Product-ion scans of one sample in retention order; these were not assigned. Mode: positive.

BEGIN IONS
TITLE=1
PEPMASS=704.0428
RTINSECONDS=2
602.0237 12
622.0216 4
644.0103 100
645.0109 9
685.9713 4
END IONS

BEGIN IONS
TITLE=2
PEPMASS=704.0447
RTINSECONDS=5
84.0841 5
522.7824 5
602.0234 11
622.0272 10
644.0113 100
645.0162 14
685.9727 4
END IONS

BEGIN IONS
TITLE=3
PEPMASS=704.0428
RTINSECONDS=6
84.0813 11
582.0182 6
602.0192 11
644.0075 100
645.0100 15
685.9733 4
END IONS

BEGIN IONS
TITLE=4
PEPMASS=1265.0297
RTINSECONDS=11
622.0259 11
644.0110 100
645.0117 18
END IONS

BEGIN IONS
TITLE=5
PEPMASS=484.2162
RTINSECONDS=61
120.0815 100
121.0864 12
127.0513 14
145.0627 8
157.0648 6
158.0962 11
173.0542 10
229.0947 7
235.1071 14
255.1095 6
272.1340 10
289.1592 7
386.1819 8
474.2411 9
END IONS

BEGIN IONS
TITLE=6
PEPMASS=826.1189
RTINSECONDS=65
188.0718 29
189.0748 6
205.0979 16
622.0304 100
623.0332 14
END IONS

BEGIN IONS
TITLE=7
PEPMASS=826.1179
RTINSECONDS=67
188.0711 36
189.0773 6
205.0979 14
622.0277 100
623.0311 19
END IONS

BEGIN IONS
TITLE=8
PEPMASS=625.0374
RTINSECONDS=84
477.9897 4
540.0063 12
622.0286 100
623.0320 20
END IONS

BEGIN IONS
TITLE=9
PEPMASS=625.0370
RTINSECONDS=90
477.9904 5
540.0060 12
622.0286 100
623.0317 19
END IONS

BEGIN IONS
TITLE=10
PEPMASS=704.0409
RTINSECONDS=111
84.0833 9
602.0244 16
644.0114 100
645.0182 16
END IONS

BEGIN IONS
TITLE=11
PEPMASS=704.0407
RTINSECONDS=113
540.0055 5
602.0214 11
622.0263 4
644.0092 100
645.0153 11
646.0128 4
END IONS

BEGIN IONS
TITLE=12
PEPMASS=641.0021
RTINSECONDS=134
602.0184 100
622.0314 24
END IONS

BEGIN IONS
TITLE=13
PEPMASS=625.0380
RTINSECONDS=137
477.9898 4
540.0060 13
558.0174 4
622.0285 100
623.0314 20
END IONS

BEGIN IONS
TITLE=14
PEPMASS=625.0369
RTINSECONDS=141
477.9901 5
540.0070 12
622.0286 100
623.0315 20
END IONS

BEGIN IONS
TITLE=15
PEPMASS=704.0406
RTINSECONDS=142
84.0829 4
601.9822 5
602.0270 13
622.0231 5
644.0117 100
645.0135 12
646.0141 5
END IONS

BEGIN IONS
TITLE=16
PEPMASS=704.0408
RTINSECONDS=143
84.0852 4
602.0261 13
622.0417 6
644.0117 100
645.0096 9
646.0157 4
END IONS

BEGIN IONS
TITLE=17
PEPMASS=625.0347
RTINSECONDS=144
477.9894 5
540.0069 13
558.0163 4
622.0291 100
623.0322 19
END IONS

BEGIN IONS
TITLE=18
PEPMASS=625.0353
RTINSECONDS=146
477.9900 5
540.0070 13
558.0171 4
622.0289 100
623.0323 19
END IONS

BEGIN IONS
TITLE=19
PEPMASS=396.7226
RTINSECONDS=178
86.0984 19
136.0761 100
137.0808 8
157.1343 35
158.0932 28
175.1207 22
183.0743 10
200.1028 15
207.1140 11
229.1273 10
246.1577 12
339.1877 10
340.1631 7
363.1728 9
END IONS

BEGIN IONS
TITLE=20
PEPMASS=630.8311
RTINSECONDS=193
119.0832 48
120.0837 8
175.1199 18
183.1142 8
195.0758 17
202.1201 9
230.1145 100
231.1174 7
329.1472 8
329.1819 11
416.2597 7
613.3069 7
616.3392 9
617.3397 7
END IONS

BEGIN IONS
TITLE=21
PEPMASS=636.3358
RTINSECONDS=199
136.0765 100
157.1344 34
185.1295 43
200.1040 55
201.0877 21
207.1142 14
218.1136 29
235.1086 23
289.1501 12
303.1708 10
348.1926 49
349.1932 10
363.1680 18
419.2289 22
END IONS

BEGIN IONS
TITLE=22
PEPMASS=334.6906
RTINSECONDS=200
86.0973 20
110.0723 100
111.0749 8
131.0831 7
178.1324 8
220.1249 7
223.1540 7
225.1004 21
234.1335 15
251.1502 11
260.1098 7
278.1263 20
290.1592 14
296.1349 16
END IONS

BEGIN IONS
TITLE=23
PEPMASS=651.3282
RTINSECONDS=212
166.0617 11
167.0938 23
175.1199 26
195.0893 21
211.1185 13
222.0882 19
239.1150 100
288.2018 17
350.1803 11
352.1989 44
353.2019 12
417.2458 12
423.2342 19
651.3270 16
END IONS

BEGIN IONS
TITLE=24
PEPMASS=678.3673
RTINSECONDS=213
173.1293 100
174.1318 9
175.1202 11
201.1240 35
240.1353 11
258.1455 18
327.1674 12
339.2040 8
345.1784 10
440.2514 6
511.2869 7
625.3321 6
642.3564 38
643.3603 14
END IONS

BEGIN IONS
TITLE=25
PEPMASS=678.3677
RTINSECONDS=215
128.1074 7
173.1297 100
174.1323 10
175.1190 13
201.1243 35
240.1342 10
258.1461 16
327.1682 11
329.1804 10
339.2045 10
345.1806 10
440.2478 8
642.3572 36
643.3641 10
END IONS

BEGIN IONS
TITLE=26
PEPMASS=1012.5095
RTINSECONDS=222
169.0988 5
405.2492 7
650.3176 5
660.3700 4
747.3670 17
748.3755 6
844.4201 100
845.4228 47
846.4263 11
1012.5078 98
END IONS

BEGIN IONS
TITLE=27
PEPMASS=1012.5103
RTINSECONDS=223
169.0967 6
363.2022 4
405.2496 6
650.3229 4
660.3708 4
747.3679 20
748.3777 5
844.4191 85
845.4230 37
846.4287 12
1012.5095 100
END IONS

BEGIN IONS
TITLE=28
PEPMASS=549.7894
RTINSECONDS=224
110.0721 100
111.0744 12
159.0928 34
165.0763 12
170.0585 8
175.1190 22
271.1783 12
296.1508 33
297.1541 6
299.1027 5
316.1328 6
324.1455 17
325.1512 7
549.7898 18
END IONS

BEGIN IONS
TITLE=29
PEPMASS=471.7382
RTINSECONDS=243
86.0981 68
110.0723 100
120.0821 100
132.1018 38
159.0931 52
165.0785 20
169.0762 16
173.1283 20
296.1503 89
297.1560 18
306.1197 48
322.1566 22
324.1462 77
435.1766 16
END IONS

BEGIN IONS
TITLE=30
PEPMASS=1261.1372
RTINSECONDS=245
185.1290 15
313.1907 27
325.1920 12
361.2479 8
426.2732 9
503.3290 10
504.3190 7
509.3066 10
527.3242 9
644.0132 26
672.3739 10
804.4348 9
1073.5806 8
1261.1355 100
END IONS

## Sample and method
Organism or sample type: Homo sapiens
Mass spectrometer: maXis
Study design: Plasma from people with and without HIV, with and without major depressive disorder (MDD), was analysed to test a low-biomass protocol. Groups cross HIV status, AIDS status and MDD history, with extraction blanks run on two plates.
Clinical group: HIV-, Never MDD
Material: blood plasma
Study: HNRC Plasma Samples - HIV+ and Control Patients - U19
Tags: U19, HIV, Depression, Human, Plasma, HNRC
Accession: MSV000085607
